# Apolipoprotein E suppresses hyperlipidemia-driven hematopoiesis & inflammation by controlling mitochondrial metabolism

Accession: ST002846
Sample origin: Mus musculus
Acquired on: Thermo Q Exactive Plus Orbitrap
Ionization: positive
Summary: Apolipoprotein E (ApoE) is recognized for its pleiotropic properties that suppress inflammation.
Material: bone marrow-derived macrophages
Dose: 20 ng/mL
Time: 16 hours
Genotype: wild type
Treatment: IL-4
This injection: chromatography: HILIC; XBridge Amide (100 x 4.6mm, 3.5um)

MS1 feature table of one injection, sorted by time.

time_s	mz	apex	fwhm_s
410	101.071	5.4e5	49
410	194.117	2.8e5	48
410	175.107	1.3e5	17
410	127.073	1.0e5	10
410	243.134	1.0e5	31
410	134.060	9.9e4	19
410	240.101	8.9e4	12
410	224.149	7.6e4	22
410	190.107	7.3e4	19
410	200.043	5.5e4	14
410	190.143	5.5e4	17
410	312.155	5.4e4	19
412	196.077	7.0e5	17
412	247.166	6.8e5	31
412	152.070	5.6e5	15
412	160.075	1.9e5	7
412	177.102	1.8e5	7
412	195.081	1.7e5	15
412	170.128	1.6e5	39
412	113.107	1.1e5	43
412	111.092	1.0e5	48
412	170.073	8.2e4	15
412	252.144	8.1e4	12
412	168.960	7.7e4	28
412	209.128	7.0e4	14
413	209.987	2.2e5	31
413	156.984	1.2e5	23
413	266.138	9.6e4	15
413	126.055	7.8e4	62
413	215.983	6.6e4	19
413	399.121	5.5e4	21
415	198.010	4.0e5	24
415	194.009	2.8e5	37
415	228.098	2.2e5	17
415	211.984	1.5e5	31
415	152.983	8.3e4	35
415	425.137	8.2e4	9
415	300.201	7.1e4	47
417	112.050	2.5e5	19
417	526.258	1.5e5	9
417	397.126	1.4e5	36
417	256.175	7.4e4	52
417	110.071	6.4e4	47
418	199.180	3.2e5	10
418	124.087	2.7e5	57
418	196.007	1.9e5	40
418	248.169	8.5e4	24
418	238.165	6.8e4	45
418	80.049	5.8e4	32
420	185.165	5.4e5	9
420	244.154	4.0e5	19
425	146.117	6.9e4	23
425	714.027	6.0e4	32
429	118.123	4.2e5	9
429	138.091	7.6e4	9
431	240.144	1.9e5	36
434	730.000	1.4e5	75
436	134.117	4.8e5	11
436	737.989	1.3e5	74
436	173.081	6.1e4	12
436	341.045	5.6e4	16
436	112.062	5.6e4	28
438	718.020	1.4e5	70
438	130.159	6.6e4	38
439	74.071	4.6e5	9
439	877.067	8.6e4	16
441	276.180	1.5e5	17
441	116.107	1.4e5	9
441	146.060	1.1e5	10
441	715.127	6.3e4	18
443	188.070	1.4e6	16
443	207.113	5.0e5	12
443	166.080	2.4e5	16
443	159.092	9.2e4	16
443	190.086	8.6e4	16
443	712.566	6.2e4	14
443	189.057	5.4e4	12
445	144.081	1.6e5	14
445	167.083	1.1e5	15
445	103.054	6.4e4	15
447	104.116	3.7e5	9
447	104.098	2.9e5	10
447	871.075	1.8e5	34
447	878.066	1.8e5	15
447	118.065	1.7e5	16
447	130.065	1.4e5	16
447	182.084	1.2e5	9
447	149.060	1.0e5	12
448	226.091	1.0e6	9
448	873.072	3.2e5	43
448	166.079	2.6e5	16
448	192.120	2.3e5	7
448	86.060	1.8e5	10
448	76.076	1.5e5	12
448	505.047	1.2e5	41
448	191.124	1.1e5	7
448	268.138	1.1e5	9
448	611.052	7.8e4	31
448	714.563	7.7e4	27
448	154.980	7.3e4	43
448	166.005	6.7e4	12
448	124.075	5.9e4	10
450	104.602	7.0e5	7
450	103.615	6.9e5	8
450	88.076	6.0e5	10
450	60.081	5.7e5	9
450	132.096	3.4e5	17
450	225.094	2.9e5	9
450	872.074	2.7e5	36
450	731.997	2.3e5	74
450	735.992	2.1e5	74
450	739.984	2.0e5	9
450	131.049	1.9e5	14
450	708.072	1.7e5	39
450	250.127	1.6e5	9
450	418.553	1.4e5	45
450	132.044	1.1e5	14
450	196.118	7.8e4	21
450	722.014	7.4e4	38
452	132.096	4.3e5	10
452	103.614	3.9e5	8
452	393.050	3.6e5	45
452	425.137	3.0e5	8
452	550.063	3.0e5	46
452	720.053	1.8e5	41
452	720.017	1.5e5	54
452	716.023	1.5e5	52
452	181.037	1.4e5	43
453	448.050	5.5e5	46
453	723.050	2.0e5	45
453	389.056	1.3e5	45
453	210.079	9.1e4	21
453	417.554	9.0e4	45
453	131.397	8.5e4	15
455	552.060	7.8e5	41
455	130.050	7.7e5	8
455	501.053	5.4e5	45
455	503.050	2.6e5	43
455	875.069	2.5e5	41
455	660.062	2.1e5	48
455	609.056	2.0e5	38
455	148.097	1.3e5	19
457	446.053	9.1e5	46
457	79.229	5.4e5	31
457	60.056	5.1e5	7
457	551.061	4.7e5	45
457	79.227	3.1e5	45
457	134.117	2.3e5	7
457	662.059	1.6e5	41
457	712.565	9.3e4	19
457	874.570	6.2e4	14
458	707.074	1.4e6	46
458	497.059	5.5e5	45
458	606.061	3.4e5	22
458	555.055	3.2e5	43
458	442.059	2.6e5	45
458	79.005	2.5e5	45
458	79.449	2.4e5	45
458	78.784	1.3e5	41
458	79.671	1.2e5	41
458	344.041	1.0e5	43
458	192.102	9.0e4	29
458	664.056	7.8e4	38
458	474.552	6.0e4	20
460	444.056	7.3e5	46
460	336.053	5.6e5	46
460	79.007	4.9e5	45
460	79.451	4.5e5	45
460	607.059	3.6e5	43
460	79.672	2.4e5	41
460	78.785	2.3e5	43
460	120.102	2.0e5	9
460	395.047	1.6e5	45
460	79.894	8.6e4	22
462	721.053	8.4e5	45
462	499.056	7.5e5	45
462	553.058	6.8e5	43
462	342.044	3.8e5	45
462	285.047	3.0e5	46
462	874.071	2.6e5	43
462	876.068	1.8e5	41
462	603.064	1.6e5	41
462	870.075	9.4e4	31
462	473.554	9.0e4	38
462	392.051	7.6e4	41
463	460.120	1.1e6	9
463	90.091	5.1e5	12
463	179.040	3.8e5	43
463	391.053	3.8e5	43
463	283.050	1.9e5	45
463	339.048	1.5e5	36
463	472.554	1.2e5	41
463	420.550	1.1e5	22
463	714.996	6.5e4	14
465	365.550	7.4e4	22
467	137.071	5.4e5	15
467	177.043	3.9e5	43
467	450.047	2.1e5	45
467	287.044	1.9e5	46
467	447.051	1.9e5	43
467	146.027	1.1e5	32
467	552.559	8.9e4	8
467	364.551	8.9e4	17
467	471.556	8.1e4	43
467	312.547	6.5e4	20
469	338.050	1.1e6	48
469	340.047	8.2e5	48
469	554.056	5.4e5	45
469	605.062	4.2e5	41
469	171.076	4.1e5	24
469	658.064	2.3e5	39
469	556.053	2.2e5	45
469	608.058	2.0e5	45
469	495.062	1.9e5	46
469	189.087	1.9e5	22
469	134.045	1.8e5	19
469	604.063	1.8e5	46
469	218.149	1.3e5	13
469	549.064	1.2e5	34
469	656.068	1.1e5	45
469	197.092	1.1e5	24
469	231.134	9.1e4	17
469	711.132	8.7e4	20
469	337.051	7.7e4	39
469	218.124	6.9e4	8
469	190.071	5.8e4	17
470	173.092	2.5e5	25
470	174.076	2.0e5	32
470	877.067	1.5e5	22
470	419.552	1.3e5	45
470	162.112	1.1e5	27
470	713.130	1.0e5	43
470	203.081	8.8e4	19
470	157.061	7.3e4	15
470	185.092	6.8e4	32
470	289.041	6.6e4	43
470	85.028	5.6e4	8
472	128.070	6.9e5	59
472	159.065	3.3e5	13
472	218.130	1.9e5	15
472	152.037	1.6e5	27
472	124.039	1.2e5	50
472	715.113	8.7e4	20
474	173.128	1.0e6	34
474	302.196	4.6e5	45
474	164.128	2.2e5	13
474	270.155	2.0e5	8
474	219.136	9.4e4	12
474	120.982	6.6e4	18
474	145.979	6.1e4	24
474	211.108	5.5e4	17
474	268.085	5.4e4	7
475	134.027	1.3e6	8
475	131.118	3.1e5	12
475	132.108	1.7e5	13
475	217.082	1.5e5	8
475	161.092	9.9e4	18
475	176.092	9.4e4	35
475	159.091	9.2e4	23
475	69.070	8.9e4	12
475	183.076	8.2e4	30
475	168.077	7.5e4	17
475	80.049	6.9e4	12
475	201.112	6.0e4	17
477	226.128	1.2e6	7
477	76.076	1.1e6	7
477	136.062	8.9e5	42
477	132.107	5.9e5	17
477	132.098	4.2e5	10
477	189.058	3.5e5	8
477	144.065	3.4e5	35
477	202.107	3.2e5	10
477	211.984	3.0e5	10
477	159.076	2.8e5	30
477	132.066	2.7e5	27
477	268.104	2.7e5	39
477	133.099	2.7e5	17
477	120.065	2.6e5	62
477	733.995	2.6e5	74
477	110.027	2.4e5	29
477	132.095	2.3e5	18
477	184.097	2.2e5	8
477	84.081	1.9e5	33
477	137.046	1.9e5	40
477	132.158	1.9e5	12
477	142.086	1.8e5	13
477	132.110	1.6e5	15
477	151.096	1.4e5	45
477	132.120	1.3e5	10
477	188.092	1.3e5	10
477	156.959	1.3e5	30
477	114.055	1.2e5	37
477	203.102	1.2e5	8
477	114.091	1.2e5	45
477	279.093	1.1e5	53
477	174.112	1.0e5	54
477	170.117	1.0e5	44
477	156.102	8.7e4	15
477	105.953	7.8e4	34
477	213.123	7.4e4	24
477	106.050	7.3e4	29
477	180.102	6.7e4	19
477	158.956	6.0e4	24
477	124.076	5.8e4	15
479	242.100	1.2e6	7
479	198.010	7.9e5	12
479	104.070	7.0e5	32
479	258.074	5.8e5	7
479	207.159	5.3e5	53
479	132.097	4.9e5	22
479	132.106	4.7e5	13
479	209.987	4.3e5	13
479	172.097	4.2e5	13
479	194.010	4.1e5	13
479	160.097	4.0e5	13
479	129.066	3.8e5	42
479	158.081	3.8e5	30
479	155.118	3.1e5	8
479	156.984	3.1e5	13
479	190.107	3.0e5	18
479	247.058	2.8e5	7
479	196.118	2.8e5	7
479	140.082	2.7e5	12
479	200.008	2.3e5	13
479	113.107	2.3e5	20
479	76.039	1.8e5	72
479	131.081	1.7e5	60
479	168.960	1.7e5	18
479	154.061	1.7e5	8
479	103.955	1.6e5	32
479	224.112	1.5e5	13
479	155.070	1.4e5	15
479	204.087	1.3e5	10
479	152.983	1.2e5	8
479	170.958	1.2e5	8
479	188.128	1.1e5	47
479	272.185	1.1e5	35
479	154.980	9.5e4	15
479	132.112	9.3e4	15
479	244.190	8.4e4	15
479	200.092	8.1e4	18
479	364.142	8.0e4	17
479	216.021	7.6e4	8
479	169.061	6.8e4	17
479	222.097	6.7e4	7
479	237.087	6.7e4	17
479	157.097	6.3e4	10
479	160.042	6.1e4	15
479	186.076	6.1e4	10
479	187.096	5.8e4	25
480	139.098	6.6e5	10
480	186.087	6.1e5	7
480	309.126	4.7e5	12
480	106.086	4.6e5	12
480	391.072	2.9e5	10
480	243.134	2.2e5	12
480	138.055	1.8e5	17
480	126.055	1.7e5	22
480	125.071	1.5e5	37
480	100.076	1.3e5	40
480	129.102	1.3e5	38
480	189.123	1.2e5	22
480	232.913	1.2e5	23
480	228.196	9.8e4	8
480	300.201	6.8e4	18
480	200.962	5.9e4	13
480	203.139	5.7e4	7
482	201.073	5.8e5	8
482	175.108	4.9e5	12
482	132.077	3.4e5	10
482	267.127	2.9e5	8
482	337.142	2.3e5	13
482	163.097	2.3e5	10
482	310.131	2.1e5	15
482	170.129	1.8e5	22
482	88.076	1.8e5	42
482	152.062	1.5e5	15
482	274.165	1.4e5	13
482	158.154	1.3e5	33
482	156.065	1.3e5	7
482	221.092	1.1e5	10
482	216.940	1.1e5	12
482	116.107	1.0e5	22
482	318.190	8.5e4	7
482	190.144	6.5e4	7
482	312.155	6.4e4	8
484	118.081	1.5e6	15
484	186.058	9.7e5	12
484	194.117	9.7e5	20
484	101.071	7.8e5	30
484	258.170	6.0e5	8
484	224.185	5.8e5	47
484	124.087	4.6e5	30
484	146.081	4.4e5	23
484	152.070	2.9e5	27
484	151.058	2.7e5	15
484	118.069	2.6e5	15
484	375.098	2.0e5	12
484	61.029	1.8e5	43
484	208.075	1.6e5	37
